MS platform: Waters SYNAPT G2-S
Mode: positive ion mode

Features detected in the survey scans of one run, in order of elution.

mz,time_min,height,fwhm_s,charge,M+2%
115.910,12.21,3.9e2,10,-,-
124.087,12.21,2.7e2,6,-,-
115.642,12.25,4.1e2,22,-,-
118.340,12.25,3.8e2,9,-,-
114.023,12.25,3.8e2,7,-,-
115.184,12.26,4.2e2,7,-,-
114.085,12.26,4.1e2,9,-,-
114.051,12.26,3.8e2,10,-,-
182.261,12.28,3.6e2,8,-,-
116.019,12.28,3.5e2,8,-,-
118.354,12.28,3.4e2,21,-,-
115.518,12.28,3.2e2,7,-,-
299.110,12.28,3.2e2,6,-,-
299.146,12.30,3.9e2,6,-,-
116.341,12.30,3.8e2,8,-,-
118.359,12.30,3.4e2,27,-,-
115.511,12.30,3.4e2,9,-,-
182.364,12.30,2.5e2,8,-,-
182.154,12.31,4.2e2,18,-,-
514.531,12.31,3.0e2,8,-,-
118.440,12.33,3.9e2,13,-,-
180.369,12.33,3.6e2,5,-,-
180.536,12.33,3.0e2,10,-,-
114.201,12.33,2.5e2,8,-,-
180.500,12.35,3.7e2,18,-,-
115.924,12.35,3.6e2,8,-,-
180.604,12.35,3.0e2,9,-,-
180.485,12.37,3.8e2,8,-,-
114.147,12.37,3.1e2,9,-,-
182.058,12.39,4.0e2,7,-,-
114.181,12.39,3.7e2,9,-,-
115.166,12.41,3.6e2,11,-,-
832.230,12.41,2.5e2,8,-,-
182.081,12.43,4.4e2,11,-,-
182.237,12.43,4.3e2,10,-,-
180.460,12.43,4.2e2,9,-,-
182.889,12.43,3.0e2,12,-,-
182.877,12.45,4.3e2,7,-,-
114.029,12.45,3.7e2,15,-,-
182.751,12.45,3.6e2,6,-,-
115.645,12.46,3.8e2,12,-,-
118.231,12.48,3.8e2,11,-,-
117.912,12.48,3.5e2,13,-,-
182.826,12.50,4.4e2,11,-,-
182.222,12.50,3.7e2,8,-,-
114.158,12.50,3.4e2,6,-,-
114.203,12.50,2.4e2,8,-,-
115.473,12.51,3.9e2,8,-,-
182.255,12.51,3.5e2,15,-,-
115.605,12.53,3.9e2,14,-,-
115.351,12.55,4.1e2,14,-,-
182.108,12.55,3.9e2,13,-,-
182.540,12.55,3.8e2,13,-,-
115.945,12.55,3.7e2,11,-,-
848.418,12.55,2.9e2,5,-,-
182.986,12.55,2.8e2,8,-,-
115.245,12.55,2.2e2,13,-,-
149.025,12.55,2.2e2,7,-,-
182.520,12.57,3.1e2,10,-,-
299.109,12.58,3.5e2,20,-,-
186.193,12.58,3.0e2,9,-,-
182.970,12.60,4.4e2,9,-,-
182.881,12.66,3.8e2,12,-,-
115.476,12.68,3.7e2,8,-,-
115.267,12.68,3.3e2,8,-,-
113.991,12.68,2.8e2,9,-,-
118.343,12.70,4.2e2,6,-,-
758.215,12.70,4.1e2,16,-,-
182.886,12.70,4.0e2,12,-,-
182.749,12.71,4.4e2,6,-,-
180.584,12.71,2.2e2,9,-,-
119.281,12.73,3.7e2,10,-,-
115.192,12.73,2.7e2,8,-,-
182.700,12.75,3.9e2,10,-,-
180.527,12.77,3.2e2,6,-,-
180.474,12.78,3.6e2,8,-,-
115.239,12.78,3.6e2,24,-,-
115.656,12.80,4.4e2,15,-,-
283.128,12.80,4.3e2,40,-,-
182.717,12.80,4.3e2,15,-,-
118.352,12.80,3.5e2,10,-,-
182.190,12.80,3.4e2,22,-,-
115.970,12.80,2.9e2,7,-,-
182.765,12.82,4.4e2,12,-,-
115.448,12.82,4.4e2,7,-,-
115.939,12.82,4.3e2,12,-,-
182.048,12.82,2.6e2,5,-,-
182.149,12.83,3.5e2,13,-,-
182.596,12.87,3.6e2,12,-,-
182.840,12.87,3.3e2,9,-,-
115.467,12.87,2.9e2,9,-,-
182.558,12.89,4.1e2,24,-,-
115.257,12.89,3.7e2,8,-,-
115.441,12.90,3.7e2,10,-,-
114.034,12.93,4.3e2,22,-,-
115.977,12.93,4.2e2,5,-,-
115.215,12.93,4.2e2,7,-,-
182.211,12.93,3.3e2,12,-,-
115.986,12.93,3.2e2,8,-,-
115.292,12.95,4.0e2,17,-,-
